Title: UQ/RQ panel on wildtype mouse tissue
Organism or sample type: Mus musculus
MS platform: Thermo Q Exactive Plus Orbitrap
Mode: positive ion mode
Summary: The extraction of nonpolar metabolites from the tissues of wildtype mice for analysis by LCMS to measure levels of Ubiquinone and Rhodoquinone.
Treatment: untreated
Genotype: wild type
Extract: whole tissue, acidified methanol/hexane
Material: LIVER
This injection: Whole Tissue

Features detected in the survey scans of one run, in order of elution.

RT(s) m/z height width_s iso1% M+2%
1 882.488 1.6e4 1 - -
4 789.504 1.7e4 2 - -
4 600.511 2.0e4 8 - -
4 820.585 2.6e4 2 - -
5 680.481 4.9e4 1 - -
5 798.601 1.9e4 2 - -
6 774.549 1.9e4 5 - -
7 860.511 1.7e4 10 - -
7 798.606 1.8e4 1 - -
9 798.600 1.8e4 2 - -
10 600.510 1.8e4 6 - -
10 774.555 1.9e4 2 - -
11 776.556 2.8e4 16 - -
12 787.593 2.0e4 2 - -
12 860.492 2.0e4 2 - -
12 822.590 1.7e4 5 - -
13 902.581 2.4e4 4 - -
13 788.628 1.9e4 1 - -
14 788.651 1.8e4 2 - -
16 600.509 1.7e4 2 - -
17 798.601 1.8e4 7 - -
17 818.580 2.1e4 8 - -
20 854.565 1.7e4 4 - -
20 788.625 1.8e4 2 - -
20 763.606 1.8e4 8 - -
21 854.580 1.8e4 2 - -
22 788.649 1.7e4 2 - -
22 600.502 1.8e4 6 - -
23 774.555 1.7e4 2 - -
23 860.515 1.9e4 4 - -
23 854.567 1.8e4 2 45 -
24 926.516 1.9e4 13 - -
24 882.500 1.7e4 6 - -
26 694.923 1.7e4 4 - -
26 672.911 1.9e4 4 57 -
26 931.529 1.7e4 17 - -
27 856.597 2.3e4 2 - -
27 606.371 2.9e4 2 50 -
27 672.410 2.5e4 5 43 -
27 628.393 2.2e4 2 - -
27 650.897 1.7e4 4 - -
27 890.582 1.7e4 1 - -
27 716.938 1.6e4 4 - -
27 694.422 2.4e4 4 - -
27 628.884 1.8e4 3 - -
27 606.367 2.6e4 3 56 -
27 860.621 2.3e4 2 - -
27 858.484 2.2e4 1 - -
27 708.510 2.0e4 1 - -
27 753.554 1.8e4 8 - -
27 902.583 3.3e4 19 - -
28 839.555 2.0e4 6 84 -
28 731.543 3.3e4 5 - -
28 844.533 1.7e4 4 68 -
28 877.558 1.8e4 4 - -
28 860.639 3.7e4 2 - -
28 701.409 2.4e4 2 40 -
29 829.554 4.3e4 4 - -
29 798.603 3.9e4 4 - -
29 885.551 3.6e4 5 - -
29 620.441 2.9e4 3 - -
29 650.394 2.4e4 4 - -
29 634.452 2.3e4 4 55 -
29 630.552 2.2e4 6 - -
29 672.524 1.7e4 4 - -
29 903.573 1.6e4 19 - -
29 700.529 5.1e4 5 49 -
29 726.543 4.9e4 4 38 -
29 771.573 4.7e4 5 - -
29 854.573 4.4e4 3 45 -
29 907.586 3.6e4 2 - -
29 813.679 2.9e4 4 57 -
29 749.532 2.7e4 3 - -
29 931.580 2.5e4 1 - -
29 678.479 2.4e4 3 63 -
29 758.277 2.1e4 7 54 -
29 891.555 1.9e4 2 - -
29 775.557 1.8e4 3 - -
29 867.547 1.8e4 1 73 -
29 628.376 1.8e4 2 - -
29 815.695 1.7e4 3 - -
29 856.589 4.1e4 3 52 -
29 917.569 4.1e4 1 58 -
29 883.588 3.3e4 1 - -
29 822.608 3.1e4 3 - -
29 738.528 2.4e4 5 61 -
29 722.505 2.2e4 3 43 -
29 703.563 2.0e4 2 - -
29 890.567 1.9e4 2 - -
29 758.854 1.9e4 3 - -
29 702.537 1.9e4 3 - -
29 642.511 1.7e4 1 - -
29 665.455 1.7e4 4 - -
29 893.564 1.7e4 1 - -
29 979.675 3.1e4 1 - -
29 789.641 2.6e4 3 - -
29 604.354 1.8e4 2 - -
29 861.620 1.7e4 2 - -
29 652.411 4.1e4 1 29 -
29 981.698 2.7e4 1 - -
